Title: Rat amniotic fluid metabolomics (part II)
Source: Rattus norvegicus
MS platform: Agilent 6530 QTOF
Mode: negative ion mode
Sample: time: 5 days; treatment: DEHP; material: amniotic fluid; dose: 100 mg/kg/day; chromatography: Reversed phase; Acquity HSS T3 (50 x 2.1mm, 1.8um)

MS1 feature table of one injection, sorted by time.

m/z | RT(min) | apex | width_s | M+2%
334.052 | 1.45 | 1.3e3 | 6 | -
252.018 | 1.45 | 1.0e3 | 11 | -
265.989 | 1.46 | 3.8e3 | 12 | -
195.050 | 1.46 | 3.2e3 | 10 | -
242.099 | 1.46 | 2.4e3 | 14 | -
312.008 | 1.46 | 1.8e3 | 14 | -
290.933 | 1.46 | 1.4e3 | 7 | -
498.211 | 1.46 | 1.3e3 | 10 | -
341.120 | 1.46 | 1.3e3 | 9 | -
256.959 | 1.46 | 1.1e3 | 10 | -
166.060 | 1.46 | 1.0e3 | 5 | -
481.164 | 1.47 | 4.7e3 | 9 | -
436.240 | 1.47 | 2.5e3 | 9 | -
338.181 | 1.47 | 2.1e3 | 6 | -
383.110 | 1.47 | 2.1e3 | 11 | -
352.074 | 1.47 | 2.0e3 | 10 | -
403.106 | 1.47 | 1.8e3 | 10 | -
483.162 | 1.47 | 1.6e3 | 9 | -
165.035 | 1.47 | 1.5e3 | 8 | -
578.290 | 1.47 | 1.4e3 | 10 | -
220.991 | 1.47 | 1.3e3 | 10 | -
213.007 | 1.47 | 1.0e3 | 13 | -
547.537 | 1.47 | 9.6e2 | 2 | -
361.106 | 1.48 | 4.2e3 | 11 | -
253.092 | 1.48 | 4.1e3 | 6 | -
445.188 | 1.48 | 3.8e3 | 10 | -
360.102 | 1.48 | 2.1e3 | 11 | -
318.020 | 1.48 | 2.1e3 | 11 | -
101.024 | 1.48 | 1.8e3 | 50 | -
404.103 | 1.48 | 1.6e3 | 7 | -
317.023 | 1.48 | 1.4e3 | 9 | -
292.928 | 1.48 | 1.3e3 | 7 | -
256.956 | 1.48 | 1.3e3 | 12 | -
311.147 | 1.48 | 1.2e3 | 7 | -
238.052 | 1.48 | 1.2e3 | 7 | -
487.196 | 1.48 | 9.4e2 | 4 | -
345.132 | 1.49 | 4.8e3 | 5 | -
350.071 | 1.49 | 2.7e3 | 11 | -
413.121 | 1.49 | 2.1e3 | 11 | -
73.030 | 1.49 | 1.9e3 | 5 | -
245.062 | 1.49 | 1.6e3 | 9 | -
419.119 | 1.49 | 1.5e3 | 10 | -
292.072 | 1.49 | 1.5e3 | 6 | -
88.040 | 1.49 | 1.4e3 | 5 | -
225.061 | 1.50 | 4.1e3 | 13 | -
190.043 | 1.50 | 2.5e3 | 5 | -
118.050 | 1.50 | 1.0e3 | 15 | -
199.076 | 1.50 | 3.0e3 | 11 | -
162.043 | 1.50 | 1.7e3 | 9 | -
452.210 | 1.50 | 1.2e3 | 9 | -
209.019 | 1.50 | 1.1e3 | 3 | -
282.082 | 1.50 | 1.0e3 | 4 | -
305.049 | 1.51 | 2.9e3 | 9 | -
201.055 | 1.51 | 2.1e3 | 4 | -
281.034 | 1.51 | 1.1e3 | 7 | -
324.019 | 1.51 | 1.0e3 | 8 | -
145.055 | 1.52 | 3.3e3 | 7 | -
174.077 | 1.52 | 2.0e3 | 5 | -
334.048 | 1.52 | 1.2e3 | 5 | -
292.076 | 1.53 | 2.0e3 | 3 | -
246.061 | 1.53 | 1.0e3 | 7 | -
228.070 | 1.54 | 1.6e3 | 12 | -
430.222 | 1.54 | 1.6e3 | 9 | -
267.986 | 1.54 | 1.4e3 | 12 | -
402.109 | 1.55 | 2.2e3 | 10 | -
268.075 | 1.55 | 2.2e3 | 12 | -
446.193 | 1.55 | 2.1e3 | 10 | -
180.062 | 1.55 | 1.7e3 | 7 | -
328.033 | 1.55 | 1.6e3 | 15 | -
276.020 | 1.55 | 1.4e3 | 5 | -
482.163 | 1.55 | 1.3e3 | 9 | -
202.071 | 1.55 | 9.3e2 | 9 | -
345.134 | 1.55 | 5.1e3 | 11 | -
351.148 | 1.55 | 4.5e3 | 11 | -
257.957 | 1.55 | 4.4e3 | 11 | -
205.035 | 1.55 | 4.3e3 | 3 | -
240.064 | 1.55 | 3.3e3 | 5 | -
205.085 | 1.55 | 2.2e3 | 2 | -
353.074 | 1.55 | 2.1e3 | 11 | -
256.031 | 1.55 | 2.0e3 | 9 | -
276.016 | 1.55 | 1.6e3 | 13 | -
159.030 | 1.55 | 1.6e3 | 5 | -
406.105 | 1.55 | 1.5e3 | 10 | -
574.286 | 1.55 | 1.5e3 | 9 | -
176.091 | 1.55 | 1.4e3 | 10 | -
207.050 | 1.55 | 1.2e3 | 18 | -
333.988 | 1.55 | 1.0e3 | 12 | -
256.115 | 1.56 | 4.7e3 | 14 | -
359.160 | 1.56 | 2.5e3 | 11 | -
148.059 | 1.57 | 1.2e3 | 4 | -
214.073 | 1.57 | 1.1e3 | 14 | -
120.015 | 1.57 | 9.9e2 | 8 | -
389.186 | 1.58 | 4.9e3 | 12 | -
149.042 | 1.58 | 2.5e3 | 11 | -
304.084 | 1.58 | 2.4e3 | 5 | -
324.102 | 1.58 | 1.7e3 | 16 | -
418.139 | 1.58 | 1.5e3 | 7 | -
209.064 | 1.58 | 1.1e3 | 19 | -
229.068 | 1.59 | 2.8e3 | 5 | -
318.086 | 1.59 | 2.6e3 | 15 | -
162.995 | 1.59 | 1.6e3 | 3 | -
313.098 | 1.59 | 1.6e3 | 6 | -
232.999 | 1.59 | 1.4e3 | 12 | -
333.058 | 1.59 | 1.2e3 | 3 | -
331.115 | 1.60 | 3.2e3 | 14 | -
129.018 | 1.61 | 1.3e3 | 4 | -
201.039 | 1.63 | 1.2e3 | 9 | -
190.068 | 1.64 | 1.2e3 | 3 | -
187.026 | 1.65 | 9.6e2 | 5 | -
197.046 | 1.65 | 2.3e3 | 4 | -
316.041 | 1.65 | 1.0e3 | 4 | -
238.887 | 1.66 | 1.2e3 | 3 | -
248.900 | 1.66 | 1.1e3 | 13 | -
128.053 | 1.67 | 2.7e3 | 9 | -
142.051 | 1.68 | 1.8e3 | 4 | -
208.971 | 1.69 | 2.9e3 | 14 | -
219.078 | 1.69 | 1.6e3 | 11 | -
203.055 | 1.69 | 1.2e3 | 5 | -
178.976 | 1.69 | 1.0e3 | 18 | -
286.968 | 1.69 | 9.7e2 | 5 | -
186.929 | 1.71 | 2.2e3 | 51 | -
218.982 | 1.71 | 1.5e3 | 7 | -
248.963 | 1.71 | 1.2e3 | 5 | -
232.923 | 1.71 | 1.1e3 | 14 | -
226.918 | 1.72 | 2.1e3 | 46 | -
313.097 | 1.72 | 1.3e3 | 8 | -
283.101 | 1.73 | 1.2e3 | 7 | -
232.996 | 1.74 | 1.2e3 | 7 | -
213.041 | 1.75 | 1.0e3 | 4 | -
371.134 | 1.75 | 1.9e3 | 4 | -
412.147 | 1.76 | 3.2e3 | 4 | -
305.058 | 1.76 | 2.4e3 | 6 | -
162.995 | 1.76 | 1.2e3 | 5 | -
413.145 | 1.76 | 9.7e2 | 3 | -
87.009 | 1.78 | 1.4e3 | 7 | -
250.983 | 1.78 | 9.3e2 | 5 | -
286.073 | 1.79 | 9.3e2 | 4 | -
387.022 | 1.80 | 1.9e3 | 7 | -
199.024 | 1.80 | 1.5e3 | 8 | -
144.065 | 1.81 | 3.2e3 | 4 | -
365.040 | 1.81 | 2.2e3 | 6 | -
325.032 | 1.81 | 1.9e3 | 8 | 55
317.097 | 1.81 | 9.5e2 | 3 | -
335.061 | 1.81 | 3.7e3 | 6 | -
282.083 | 1.81 | 1.3e3 | 7 | -
450.105 | 1.81 | 1.0e3 | 4 | -
229.035 | 1.82 | 1.2e3 | 6 | -
321.092 | 1.82 | 1.2e3 | 6 | -
207.049 | 1.82 | 1.1e3 | 5 | -
198.018 | 1.82 | 1.0e3 | 5 | -
285.916 | 1.83 | 3.9e3 | 7 | 73
272.057 | 1.83 | 2.7e3 | 7 | -
290.001 | 1.83 | 2.5e3 | 7 | -
249.941 | 1.83 | 1.2e3 | 6 | -
196.020 | 1.84 | 2.9e3 | 6 | -
410.992 | 1.84 | 2.4e3 | 6 | 53
256.034 | 1.84 | 2.0e3 | 7 | -
411.057 | 1.84 | 1.1e3 | 2 | -
357.989 | 1.84 | 1.1e3 | 7 | -
343.076 | 1.85 | 2.8e3 | 5 | -
296.018 | 1.85 | 2.5e3 | 7 | -
340.106 | 1.85 | 2.4e3 | 7 | -
219.999 | 1.85 | 2.3e3 | 7 | -
347.975 | 1.85 | 1.2e3 | 7 | -
285.983 | 1.86 | 1.5e3 | 7 | -
957.969 | 1.86 | 1.0e3 | 53 | -
154.915 | 1.89 | 9.6e2 | 14 | -
248.897 | 1.91 | 1.2e3 | 5 | -
269.087 | 1.91 | 1.8e3 | 26 | -
207.049 | 1.92 | 1.2e3 | 6 | -
248.962 | 1.93 | 1.4e3 | 18 | -
232.919 | 1.93 | 1.2e3 | 2 | -
373.098 | 1.94 | 1.4e3 | 4 | -
310.934 | 1.94 | 1.2e3 | 14 | -
148.979 | 1.94 | 1.1e3 | 31 | -
216.085 | 1.96 | 1.4e3 | 8 | -
218.983 | 1.99 | 1.3e3 | 4 | -
166.929 | 1.99 | 1.2e3 | 21 | -
201.037 | 2.01 | 1.5e3 | 31 | -
224.999 | 2.01 | 9.4e2 | 11 | -
277.086 | 2.01 | 3.6e3 | 8 | -
142.050 | 2.02 | 1.0e3 | 5 | -
299.067 | 2.02 | 9.3e2 | 7 | -
190.927 | 2.03 | 1.3e3 | 34 | -
251.077 | 2.03 | 9.7e2 | 7 | -
205.839 | 2.03 | 9.4e2 | 32 | -
199.023 | 2.04 | 2.0e3 | 6 | -
232.922 | 2.05 | 1.1e3 | 5 | -
203.009 | 2.06 | 1.1e3 | 20 | -
87.009 | 2.07 | 1.3e3 | 4 | -
177.022 | 2.10 | 3.1e3 | 7 | -
305.055 | 2.10 | 1.9e3 | 6 | -
385.127 | 2.10 | 1.2e3 | 5 | -
147.066 | 2.11 | 1.8e3 | 8 | -
257.076 | 2.11 | 9.7e2 | 4 | -
141.015 | 2.11 | 1.8e3 | 5 | -
267.090 | 2.11 | 1.3e3 | 3 | -
234.984 | 2.12 | 1.5e3 | 5 | -
208.079 | 2.14 | 1.2e3 | 11 | -
145.057 | 2.16 | 1.2e3 | 9 | -
275.064 | 2.16 | 3.7e3 | 9 | -
71.051 | 2.16 | 1.2e3 | 12 | -
190.050 | 2.17 | 3.8e3 | 9 | -
227.053 | 2.17 | 3.2e3 | 15 | -
253.069 | 2.17 | 2.6e3 | 12 | -
295.100 | 2.17 | 2.5e3 | 14 | -
234.986 | 2.17 | 2.1e3 | 14 | -
265.035 | 2.17 | 1.4e3 | 9 | -
216.086 | 2.17 | 1.4e3 | 8 | -
267.094 | 2.17 | 1.4e3 | 4 | -
343.067 | 2.17 | 1.0e3 | 5 | -
373.125 | 2.18 | 4.5e3 | 6 | -
347.108 | 2.18 | 2.5e3 | 6 | -
303.081 | 2.18 | 1.7e3 | 8 | -
116.045 | 2.19 | 4.8e3 | 12 | -
197.022 | 2.19 | 1.5e3 | 32 | -
166.926 | 2.19 | 1.1e3 | 13 | -
312.984 | 2.19 | 1.1e3 | 15 | -
172.998 | 2.20 | 4.0e3 | 16 | -
244.999 | 2.20 | 2.4e3 | 15 | -
251.015 | 2.21 | 1.6e3 | 12 | -
185.040 | 2.21 | 1.0e3 | 3 | -
337.069 | 2.22 | 1.4e3 | 3 | -
204.088 | 2.23 | 1.4e3 | 7 | -
117.054 | 2.24 | 3.8e3 | 8 | -
463.103 | 2.25 | 1.3e3 | 4 | -
433.122 | 2.25 | 1.3e3 | 10 | -
401.112 | 2.25 | 1.3e3 | 7 | -
423.093 | 2.25 | 9.9e2 | 6 | -
147.007 | 2.27 | 1.6e3 | 5 | -
232.922 | 2.28 | 1.2e3 | 11 | -
116.068 | 2.29 | 1.3e3 | 6 | -
116.043 | 2.30 | 2.6e3 | 4 | -
251.014 | 2.31 | 9.8e2 | 5 | -
190.928 | 2.32 | 1.3e3 | 12 | -
242.943 | 2.33 | 3.0e3 | 38 | -
178.977 | 2.33 | 1.3e3 | 27 | -
248.961 | 2.34 | 1.3e3 | 6 | -
277.085 | 2.35 | 4.7e3 | 4 | -
180.972 | 2.35 | 2.3e3 | 33 | -
102.957 | 2.35 | 1.7e3 | 33 | -
146.937 | 2.35 | 9.5e2 | 5 | -
299.071 | 2.35 | 9.5e2 | 5 | -
232.918 | 2.36 | 1.2e3 | 4 | -
310.935 | 2.36 | 9.7e2 | 5 | -
185.043 | 2.36 | 1.1e3 | 4 | -
329.108 | 2.37 | 1.0e3 | 4 | -
332.078 | 2.38 | 1.1e3 | 6 | -
275.055 | 2.39 | 4.7e3 | 8 | -
154.917 | 2.39 | 1.2e3 | 8 | -
289.944 | 2.40 | 2.9e3 | 11 | -
338.047 | 2.40 | 1.5e3 | 3 | -
299.975 | 2.40 | 1.3e3 | 9 | -
301.056 | 2.40 | 9.7e2 | 4 | -
147.011 | 2.41 | 2.6e3 | 4 | -
239.078 | 2.41 | 2.2e3 | 4 | -
262.057 | 2.41 | 1.1e3 | 7 | -
144.066 | 2.41 | 1.0e3 | 11 | -
477.074 | 2.41 | 9.4e2 | 3 | -
404.156 | 2.41 | 2.8e3 | 4 | -
290.017 | 2.41 | 2.6e3 | 11 | -
409.091 | 2.41 | 2.0e3 | 9 | -
345.994 | 2.41 | 1.5e3 | 4 | -
99.010 | 2.41 | 1.5e3 | 8 | -
549.142 | 2.41 | 1.4e3 | 4 | -
482.092 | 2.41 | 1.2e3 | 9 | -
286.001 | 2.41 | 1.1e3 | 4 | -
471.074 | 2.42 | 2.7e3 | 7 | -
135.029 | 2.42 | 2.4e3 | 10 | -
218.103 | 2.42 | 1.5e3 | 8 | -
99.008 | 2.42 | 1.4e3 | 15 | -
87.046 | 2.43 | 3.6e3 | 7 | -
293.054 | 2.43 | 3.5e3 | 8 | -
295.042 | 2.43 | 1.8e3 | 6 | -
202.045 | 2.43 | 1.4e3 | 7 | -
474.071 | 2.43 | 1.1e3 | 8 | -
195.050 | 2.43 | 1.0e3 | 11 | -
223.033 | 2.44 | 1.9e3 | 11 | -
477.078 | 2.44 | 1.2e3 | 9 | -
116.071 | 2.44 | 1.1e3 | 33 | -
286.005 | 2.44 | 1.1e3 | 7 | -
326.124 | 2.44 | 1.1e3 | 10 | -
248.115 | 2.44 | 1.1e3 | 8 | -
257.077 | 2.45 | 1.9e3 | 4 | -
428.068 | 2.45 | 1.8e3 | 9 | -
210.075 | 2.45 | 1.7e3 | 7 | -
590.145 | 2.45 | 1.6e3 | 8 | -
186.040 | 2.45 | 1.2e3 | 11 | -
430.076 | 2.45 | 1.0e3 | 6 | -
616.137 | 2.45 | 9.9e2 | 8 | -
465.068 | 2.45 | 9.6e2 | 7 | -
518.188 | 2.45 | 9.3e2 | 6 | -
422.156 | 2.46 | 4.4e3 | 6 | -
267.096 | 2.46 | 1.7e3 | 4 | -
554.165 | 2.46 | 1.3e3 | 5 | -
600.164 | 2.46 | 4.6e3 | 8 | 8
710.224 | 2.46 | 4.1e3 | 7 | -
200.048 | 2.46 | 4.1e3 | 8 | -
589.153 | 2.46 | 2.0e3 | 7 | -
606.179 | 2.46 | 1.8e3 | 9 | -
303.081 | 2.46 | 1.6e3 | 8 | -
355.144 | 2.46 | 9.3e2 | 4 | -
429.075 | 2.47 | 4.4e3 | 8 | -
470.079 | 2.47 | 2.7e3 | 8 | -
421.046 | 2.47 | 2.1e3 | 10 | -
352.005 | 2.47 | 1.8e3 | 4 | -
472.071 | 2.47 | 1.7e3 | 7 | -
668.150 | 2.47 | 1.4e3 | 8 | -
405.077 | 2.47 | 1.3e3 | 7 | -
547.142 | 2.48 | 4.9e3 | 8 | -
418.039 | 2.48 | 2.8e3 | 8 | -
719.235 | 2.48 | 2.5e3 | 7 | 16
487.098 | 2.48 | 2.3e3 | 7 | -
420.046 | 2.48 | 2.2e3 | 9 | -
787.222 | 2.48 | 1.7e3 | 8 | -
725.252 | 2.48 | 1.1e3 | 8 | -
591.147 | 2.48 | 1.0e3 | 3 | -
548.148 | 2.49 | 5.1e3 | 8 | -
481.090 | 2.49 | 3.8e3 | 9 | -
403.074 | 2.49 | 2.3e3 | 9 | -
345.990 | 2.49 | 1.7e3 | 6 | -
286.000 | 2.49 | 1.2e3 | 6 | -
658.122 | 2.49 | 9.3e2 | 9 | -
235.073 | 2.51 | 2.7e3 | 9 | -
332.081 | 2.51 | 1.9e3 | 6 | 56
292.012 | 2.51 | 1.1e3 | 9 | -
474.076 | 2.51 | 1.1e3 | 8 | -
443.139 | 2.51 | 9.6e2 | 10 | -
296.099 | 2.51 | 2.6e3 | 5 | -
332.077 | 2.51 | 2.4e3 | 3 | 45
461.176 | 2.51 | 1.9e3 | 3 | -
291.942 | 2.51 | 1.8e3 | 11 | -
237.066 | 2.51 | 1.4e3 | 10 | -
59.014 | 2.51 | 1.1e3 | 5 | -
351.999 | 2.52 | 1.6e3 | 5 | -
310.000 | 2.52 | 1.4e3 | 12 | -
207.052 | 2.52 | 1.2e3 | 21 | -
549.077 | 2.52 | 9.4e2 | 3 | -
338.045 | 2.52 | 9.3e2 | 4 | -
362.017 | 2.53 | 2.4e3 | 6 | -
141.015 | 2.53 | 1.5e3 | 3 | -
161.045 | 2.54 | 3.9e3 | 16 | -
368.029 | 2.54 | 1.1e3 | 9 | -
129.019 | 2.55 | 3.7e3 | 11 | -
276.084 | 2.55 | 2.0e3 | 8 | -
178.976 | 2.55 | 1.2e3 | 7 | -
269.087 | 2.56 | 9.8e2 | 5 | -
597.184 | 2.56 | 9.7e2 | 5 | -
201.038 | 2.57 | 1.0e3 | 3 | -
96.961 | 2.60 | 2.3e3 | 16 | -
219.075 | 2.61 | 1.6e3 | 8 | -
186.929 | 2.61 | 9.8e2 | 23 | -
179.052 | 2.62 | 1.6e3 | 19 | -
207.931 | 2.62 | 1.0e3 | 31 | -
317.066 | 2.64 | 1.3e3 | 17 | -
188.056 | 2.66 | 1.2e3 | 9 | -
310.932 | 2.66 | 1.5e3 | 26 | -
178.976 | 2.66 | 1.3e3 | 3 | -
164.937 | 2.67 | 4.0e3 | 29 | -
157.011 | 2.68 | 2.7e3 | 30 | -
226.918 | 2.69 | 1.3e3 | 27 | -
225.083 | 2.72 | 1.7e3 | 5 | -
248.961 | 2.73 | 1.7e3 | 22 | -
190.928 | 2.73 | 1.4e3 | 38 | -
191.020 | 2.74 | 2.1e3 | 38 | -
218.981 | 2.74 | 1.1e3 | 20 | -
331.114 | 2.75 | 3.9e3 | 11 | -
304.914 | 2.76 | 1.1e3 | 16 | -
131.035 | 2.78 | 1.7e3 | 5 | -
197.023 | 2.79 | 1.4e3 | 27 | -
87.046 | 2.79 | 1.2e3 | 4 | -
294.083 | 2.80 | 1.4e3 | 5 | -
284.055 | 2.81 | 3.9e3 | 5 | 34
233.019 | 2.81 | 9.7e2 | 13 | -
130.963 | 2.84 | 1.2e3 | 4 | -
102.957 | 2.85 | 2.1e3 | 26 | -
178.977 | 2.85 | 1.4e3 | 15 | -
232.918 | 2.85 | 1.4e3 | 27 | -
242.943 | 2.86 | 4.0e3 | 34 | -
166.925 | 2.88 | 1.3e3 | 35 | -
185.043 | 2.89 | 3.1e3 | 8 | -
180.972 | 2.89 | 2.5e3 | 28 | -
146.982 | 2.89 | 2.4e3 | 27 | -
229.069 | 2.90 | 1.0e3 | 8 | -
148.979 | 2.90 | 9.3e2 | 28 | -
161.079 | 2.91 | 1.6e3 | 7 | -
300.903 | 2.91 | 9.5e2 | 13 | -
199.022 | 2.93 | 1.5e3 | 6 | -
248.959 | 2.95 | 1.5e3 | 3 | -
281.107 | 2.96 | 1.9e3 | 9 | -
248.964 | 2.96 | 1.4e3 | 12 | -
96.963 | 2.97 | 2.4e3 | 4 | -
230.953 | 2.97 | 1.0e3 | 10 | -
414.084 | 3.01 | 4.3e3 | 5 | -
358.148 | 3.01 | 1.5e3 | 8 | -
207.049 | 3.01 | 1.0e3 | 11 | -
330.115 | 3.06 | 4.3e3 | 13 | -
225.086 | 3.06 | 2.1e3 | 3 | -
164.935 | 3.07 | 2.0e3 | 5 | -
416.049 | 3.10 | 2.8e3 | 23 | -
